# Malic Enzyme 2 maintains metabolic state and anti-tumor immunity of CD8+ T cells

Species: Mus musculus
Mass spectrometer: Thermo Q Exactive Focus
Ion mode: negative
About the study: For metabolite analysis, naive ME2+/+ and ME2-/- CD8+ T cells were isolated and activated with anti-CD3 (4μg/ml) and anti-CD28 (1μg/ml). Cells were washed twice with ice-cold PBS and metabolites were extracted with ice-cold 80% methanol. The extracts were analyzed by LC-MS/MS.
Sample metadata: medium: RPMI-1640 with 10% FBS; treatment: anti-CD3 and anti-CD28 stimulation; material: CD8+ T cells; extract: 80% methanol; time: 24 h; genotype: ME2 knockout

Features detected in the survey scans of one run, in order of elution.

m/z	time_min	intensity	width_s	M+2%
198.966	2.16	1.4e5	6	-
146.909	2.18	1.2e6	8	-
817.504	2.18	4.0e5	9	-
123.902	2.18	2.8e5	11	-
843.520	2.18	2.3e5	9	-
869.535	2.18	1.9e5	10	-
867.520	2.18	1.8e5	8	-
212.003	2.18	1.7e5	4	-
134.865	2.18	1.5e5	8	-
241.087	2.18	1.5e5	5	-
270.026	2.18	1.4e5	6	-
793.504	2.19	2.5e5	8	-
132.868	2.19	2.2e5	17	-
236.097	2.19	1.8e5	6	-
215.838	2.21	4.0e5	6	-
224.804	2.21	2.6e5	6	-
819.520	2.21	2.1e5	13	-
213.964	2.21	1.7e5	5	-
206.950	2.21	1.3e5	26	-
228.932	2.22	2.5e5	24	-
217.836	2.22	1.6e5	6	-
180.927	2.24	1.5e5	11	-
254.962	2.24	1.3e5	25	-
112.986	2.25	1.2e6	30	-
106.041	2.25	9.0e5	4	-
162.894	2.25	7.3e5	6	-
160.897	2.25	6.6e5	6	-
120.901	2.27	8.8e5	6	-
164.891	2.27	2.3e5	7	-
154.948	2.30	4.4e5	40	-
381.233	2.30	1.9e5	11	-
104.026	2.30	1.8e5	7	-
176.976	2.30	1.5e5	27	-
265.158	2.32	8.9e5	15	-
265.089	2.32	3.3e5	11	-
187.007	2.32	3.2e5	5	-
188.940	2.32	2.2e5	24	-
79.957	2.32	1.8e5	10	-
531.304	2.32	1.5e5	13	-
554.290	2.33	2.1e5	18	-
